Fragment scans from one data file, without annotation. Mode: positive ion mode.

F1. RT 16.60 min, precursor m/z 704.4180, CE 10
70.0188 56
86.9150 35
90.0202 57
106.0008 44
114.0663 999
127.1256 63
148.0202 66
156.8330 62
175.8111 62
246.0001 68
249.9043 60
261.2445 54
395.4417 68
411.9374 60
450.0381 43
571.7427 64
577.9384 62
591.3575 95
609.4785 63
704.4178 325

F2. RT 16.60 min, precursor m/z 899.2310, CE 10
57.8946 61
84.0985 29
106.0577 32
123.1374 56
158.0193 59
178.2257 88
189.0874 122
237.1024 172
293.1473 121
371.4276 56
407.0889 59
431.1456 58
453.1276 76
469.0977 57
543.4688 56
609.3905 61
662.5578 53
723.1980 999
758.1271 54

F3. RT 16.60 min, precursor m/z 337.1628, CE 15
62.0686 9
81.9403 6
97.0763 10
119.0640 9
127.8389 6
195.1233 12
204.0740 16
297.0426 11
302.7710 6
319.1538 78
319.2987 12
337.1628 999

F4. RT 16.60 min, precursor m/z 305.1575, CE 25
180.1020 8
305.1574 999

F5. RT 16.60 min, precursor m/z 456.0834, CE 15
89.9726 25
152.1162 28
178.2290 40
215.1387 25
232.9678 26
236.0606 120
248.0229 36
254.0714 120
276.0212 35
280.0496 139
280.0923 25
281.0642 27
294.0295 60
334.0616 39
352.0721 999
353.0842 47
354.0526 60
374.6963 25
376.0728 31
406.3016 25
438.0735 164
456.0839 207

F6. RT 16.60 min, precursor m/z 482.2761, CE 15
132.9804 13
167.0897 16
178.2254 44
179.0901 14
190.1575 14
203.0708 32
263.7543 14
271.2061 19
275.0190 33
287.2012 16
288.2052 62
288.2321 17
305.1853 12
306.1710 20
306.1904 21
306.2432 60
373.0418 14
379.1040 20
415.2004 12
453.9504 12
461.3819 12
482.2757 999

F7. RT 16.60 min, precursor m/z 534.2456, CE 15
75.9523 10
76.9941 10
84.0024 10
138.0067 10
178.0324 14
196.0912 9
214.0637 9
238.7764 13
243.1365 11
280.1745 10
303.8734 10
319.6850 10
346.2886 11
352.2092 7
358.0975 17
359.0468 11
413.0236 10
417.6824 9
437.1122 14
456.4362 6
507.2827 10
534.2453 999

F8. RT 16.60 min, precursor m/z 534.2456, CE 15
57.9133 18
97.0087 10
97.8727 10
107.9082 22
118.9272 17
125.9272 18
128.8311 18
141.0477 14
178.2258 49
180.0280 25
310.9357 15
315.6772 19
359.0446 21
396.6611 18
414.0615 18
428.4496 16
437.1135 20
440.8345 19
445.8943 19
452.3149 16
534.2453 999

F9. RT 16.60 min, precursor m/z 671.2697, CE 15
92.1272 49
94.8702 53
130.9679 48
161.0938 53
221.7846 52
233.9029 49
267.0907 68
271.0667 55
327.1234 64
341.0894 50
344.7709 55
350.3647 50
369.1330 95
383.1116 127
401.1110 308
443.1334 276
477.2271 169
485.1461 111
495.2378 999
503.1544 276
540.7504 55
671.2691 127

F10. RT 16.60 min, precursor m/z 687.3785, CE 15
52.9279 32
109.8919 34
117.0278 19
160.9482 37
160.9678 34
177.1669 30
198.0945 34
198.1827 33
279.0147 27
299.3031 32
311.7968 33
567.0487 33
679.1776 36
687.3784 999

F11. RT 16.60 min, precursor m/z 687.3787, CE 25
73.0217 31
152.1704 30
154.9896 17
162.0325 20
168.8108 27
230.2493 26
245.0407 30
283.0962 34
324.9720 36
335.2498 29
496.4969 31
511.2348 43
565.4929 29
607.9198 33
643.7550 37
661.7991 32
666.4908 31
687.3789 999

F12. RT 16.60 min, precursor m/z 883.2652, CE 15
237.1018 40
277.0945 92
453.1267 999
485.0637 48

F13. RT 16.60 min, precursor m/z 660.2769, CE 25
57.8881 33
88.0129 29
173.1725 40
176.0706 999
200.2354 38
206.9408 40
232.9332 41
271.0574 41
291.1695 40
309.1803 60
319.9312 36
415.9263 37
533.5491 33
541.9237 29
575.8488 38
583.1912 35

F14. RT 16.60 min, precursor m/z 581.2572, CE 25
189.0435 23
207.0540 27
235.0489 22
263.0433 135
387.1126 23
387.2130 22
405.1220 72
405.2247 999
581.2562 97

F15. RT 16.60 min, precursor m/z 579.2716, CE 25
59.0418 49
65.9089 57
78.8854 56
80.9449 50
128.9477 54
265.1232 194
283.1336 544
301.1446 51
327.1238 65
333.1484 170
350.1758 999
351.1601 145
368.1865 110
389.2125 114
407.2220 174
437.1718 73
473.2797 72
474.2653 122
491.2918 338
535.2819 153
540.1254 55
579.2682 264

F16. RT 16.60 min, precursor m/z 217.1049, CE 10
217.1049 999

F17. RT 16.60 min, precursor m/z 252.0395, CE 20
59.9197 31
104.1070 33
137.9641 39
155.9746 73
157.9255 34
163.9882 195
174.9910 38
178.0041 36
179.9825 62
181.0801 35
181.9988 320
200.9192 43
205.9989 147
208.0146 711
210.9035 35
223.9041 55
228.9128 191
228.9240 115
229.0161 42
229.0384 39
250.0248 72
252.0406 999

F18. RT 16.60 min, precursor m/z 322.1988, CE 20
107.0100 54
144.9918 23
196.0179 24
251.8888 226
252.8727 50
252.8972 22
257.8714 47
260.1015 25
263.1253 999
264.1285 126
276.8841 55
277.8682 63
280.0525 27
281.0481 32
281.0695 77
281.1055 30
293.8990 39
294.8945 214
299.0598 28
299.0788 78
299.1166 34
322.2001 90

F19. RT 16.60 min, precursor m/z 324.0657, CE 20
182.0802 45
228.0331 59
257.0594 252
258.0625 23
264.1287 41
265.0746 50
275.0702 302
283.0389 487
283.0853 45
284.0428 51
293.0808 43
297.1021 97
301.0495 999
302.0530 108
307.0852 22
319.0601 500
320.0636 48
324.0651 53

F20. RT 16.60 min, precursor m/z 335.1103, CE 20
149.0228 29
170.0595 53
178.2277 14
214.9173 18
271.1689 23
293.8981 21
295.0848 37
299.1643 18
313.0958 148
331.1055 28
335.1100 999

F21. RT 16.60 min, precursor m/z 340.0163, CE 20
83.0856 23
126.0915 32
135.9457 21
198.1469 20
249.1631 22
255.0537 30
273.0646 21
298.9909 62
299.0424 162
299.0591 65
317.0005 721
317.0512 40
317.0703 177
325.8745 26
335.0110 999
335.0816 21

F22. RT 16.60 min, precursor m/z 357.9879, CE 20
89.0599 25
126.0914 55
133.0858 27
145.0658 20
169.9495 20
178.2263 36
213.1362 23
237.0060 241
273.0266 39
316.9625 151
317.0009 95
327.2017 52
334.9735 999
335.0078 129

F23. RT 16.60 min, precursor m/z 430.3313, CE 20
141.0170 6
159.0277 5
170.0589 16
178.1294 6
178.2285 8
217.1576 8
218.1613 14
235.1685 46
236.1718 86
237.1476 8
253.1787 14
254.1172 5
254.1831 26
255.1565 40
269.1063 15
272.0324 5
314.0441 13
329.0901 6
385.1172 6
389.1115 12
403.1269 20
430.3311 999

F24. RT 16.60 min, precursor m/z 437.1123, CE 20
104.9922 22
118.9717 55
171.0802 45
178.9927 80
194.9770 44
221.0031 26
261.0500 65
279.0901 57
297.1011 238
303.0904 164
320.1168 41
321.1010 369
333.1012 76
335.0801 43
337.0956 26
344.1174 44
375.1119 31
377.0908 999
379.1060 41
389.0912 119
419.0710 30
437.1125 249

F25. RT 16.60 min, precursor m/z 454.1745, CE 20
74.0742 33
91.9674 23
103.9221 34
171.8395 28
178.2177 32
186.2189 33
188.8046 36
190.1063 33
261.1127 999
275.0200 28
285.1132 61
341.8423 31

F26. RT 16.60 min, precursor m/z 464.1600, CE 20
211.0851 36
225.0558 37
251.9787 45
253.1435 62
288.1238 140
288.1603 82
293.1058 44
307.1217 175
311.1163 51
319.1222 86
325.3682 40
326.6804 37
335.1168 333
363.1117 999
381.1229 191
390.3391 41
405.1245 39
416.3672 38
423.1323 214
441.1435 212
459.1544 88
464.1608 70

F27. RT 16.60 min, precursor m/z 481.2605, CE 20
73.9218 17
134.1539 11
135.1467 19
143.8313 17
185.9577 18
245.1654 31
258.8442 17
263.7751 17
267.0897 47
289.7322 17
305.1368 34
305.1871 90
356.1352 22
395.8300 18
432.6804 18
438.2272 16
441.1070 34
453.4308 18
481.2630 999

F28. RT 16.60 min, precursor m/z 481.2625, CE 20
55.9182 16
123.0817 16
168.8326 20
171.1401 20
248.0477 37
267.0894 59
290.1510 21
305.0695 91
305.0992 23
305.1374 32
305.1866 58
323.0328 21
333.0977 17
363.1165 18
365.0436 31
366.0333 19
381.9693 17
428.5269 16
437.2684 17
441.1073 53
459.1171 19
481.2631 999

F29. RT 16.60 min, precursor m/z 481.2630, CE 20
61.9473 14
66.0262 9
86.0893 11
97.9841 18
101.0883 16
110.0238 19
174.0431 13
187.2346 11
235.9897 19
246.9889 18
267.0894 65
296.0708 21
305.0709 20
305.1372 33
305.1869 73
320.9574 19
334.0176 34
343.0242 26
365.0448 19
441.1064 35
467.8865 18
481.2632 999

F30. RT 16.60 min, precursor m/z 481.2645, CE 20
54.0422 19
57.0579 10
63.0608 10
108.0525 19
123.0685 16
170.8710 19
172.8954 18
178.2265 23
180.1021 54
229.1655 17
241.9235 18
305.1024 27
305.1867 243
441.8241 19
453.5532 21
481.2630 999

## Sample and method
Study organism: Homo sapiens
Study: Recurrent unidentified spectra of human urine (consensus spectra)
